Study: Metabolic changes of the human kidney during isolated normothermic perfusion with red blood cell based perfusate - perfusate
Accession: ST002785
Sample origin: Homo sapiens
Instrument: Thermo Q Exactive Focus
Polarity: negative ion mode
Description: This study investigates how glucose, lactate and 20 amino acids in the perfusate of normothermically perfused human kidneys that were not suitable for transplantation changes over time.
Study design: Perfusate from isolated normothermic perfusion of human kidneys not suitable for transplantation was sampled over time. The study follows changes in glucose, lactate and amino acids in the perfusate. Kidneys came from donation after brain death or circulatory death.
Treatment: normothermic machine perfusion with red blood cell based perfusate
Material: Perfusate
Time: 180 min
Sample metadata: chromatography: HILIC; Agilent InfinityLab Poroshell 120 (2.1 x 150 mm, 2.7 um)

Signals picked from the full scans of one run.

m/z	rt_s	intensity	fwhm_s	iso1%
78.958	979	8.9e4	3	-
103.040	981	1.5e5	202	-
174.893	981	1.4e5	3	-
78.959	981	1.2e5	2	-
119.069	981	5.2e4	4	-
78.958	982	1.6e5	8	-
96.977	983	9.1e4	71	-
175.019	986	1.6e5	8	-
119.070	986	5.3e4	7	-
136.991	986	6.3e4	55	-
175.005	986	3.3e4	15	-
174.893	987	1.4e5	5	-
118.999	987	5.1e4	2	-
228.009	988	3.4e4	6	-
78.958	989	1.5e5	7	-
76.970	991	6.1e4	3	-
174.893	992	1.4e5	3	-
125.900	992	3.9e4	9	-
175.021	992	8.4e4	2	-
174.896	995	1.4e5	3	-
78.958	995	1.4e5	11	-
175.020	995	1.3e5	3	-
140.986	995	9.0e4	28	-
76.970	995	5.4e4	3	-
125.900	995	3.2e4	4	-
130.060	995	3.1e4	4	-
175.018	996	1.6e5	3	-
119.069	996	5.6e4	3	-
174.894	997	1.5e5	3	-
119.000	997	5.2e4	3	-
76.970	998	6.5e4	9	-
125.900	999	3.6e4	3	-
174.895	999	1.5e5	7	-
175.020	1000	1.3e5	4	-
78.958	1000	1.6e5	9	-
125.900	1000	3.7e4	3	-
118.999	1001	4.5e4	3	-
78.958	1002	1.4e5	1	-
161.072	1002	3.1e4	77	-
119.000	1003	5.2e4	7	-
78.958	1003	1.4e5	4	-
125.900	1004	3.5e4	3	-
175.018	1004	1.4e5	4	-
119.070	1005	5.0e4	4	-
101.024	1005	1.3e5	266	-
125.900	1005	3.6e4	12	-
174.907	1006	3.0e4	22	-
174.894	1006	1.4e5	3	-
118.999	1006	4.6e4	3	-
175.019	1008	1.5e5	5	-
374.866	1008	3.7e4	21	-
78.958	1009	1.7e5	8	-
119.070	1009	5.4e4	5	-
74.033	1009	3.9e4	422	-
90.028	1011	5.4e4	214	-
193.911	1011	3.7e4	16	-
175.005	1011	3.7e4	18	-
174.893	1012	1.3e5	2	-
76.970	1012	6.5e4	9	-
393.877	1012	3.0e4	31	-
78.958	1012	1.5e5	9	-
174.896	1012	1.4e5	2	-
119.001	1012	5.1e4	3	-
175.020	1013	1.2e5	2	-
228.009	1013	2.9e4	3	-
175.018	1014	1.5e5	4	-
119.069	1014	5.7e4	5	-
119.000	1016	5.3e4	4	-
583.975	1017	5.0e4	91	-
140.986	1017	8.8e4	35	-
125.900	1017	3.1e4	3	-
78.958	1018	1.5e5	4	-
76.970	1018	5.7e4	1	-
174.894	1019	1.5e5	10	-
119.000	1019	5.1e4	14	-
179.056	1019	2.9e4	3	-
96.977	1020	9.4e4	51	-
169.087	1020	3.3e4	245	-
92.034	1021	2.5e5	194	-
157.087	1021	9.1e4	475	-
76.970	1023	6.5e4	8	-
85.029	1023	5.1e4	152	-
125.900	1023	3.5e4	7	-
130.060	1024	2.9e4	3	-
174.897	1024	8.2e4	3	-
119.001	1024	5.0e4	4	-
175.006	1024	3.2e4	10	-
125.900	1026	3.2e4	5	-
175.021	1026	6.0e4	2	-
174.899	1027	4.6e4	6	-
122.025	1027	4.2e4	222	-
143.071	1028	8.4e4	392	-
78.958	1028	1.4e5	14	-
174.893	1029	1.4e5	4	-
78.958	1029	1.4e5	4	-
76.970	1030	6.5e4	7	-
125.900	1030	3.5e4	8	-
119.069	1031	5.3e4	17	-
135.045	1032	4.1e4	91	-
174.896	1033	1.4e5	4	-
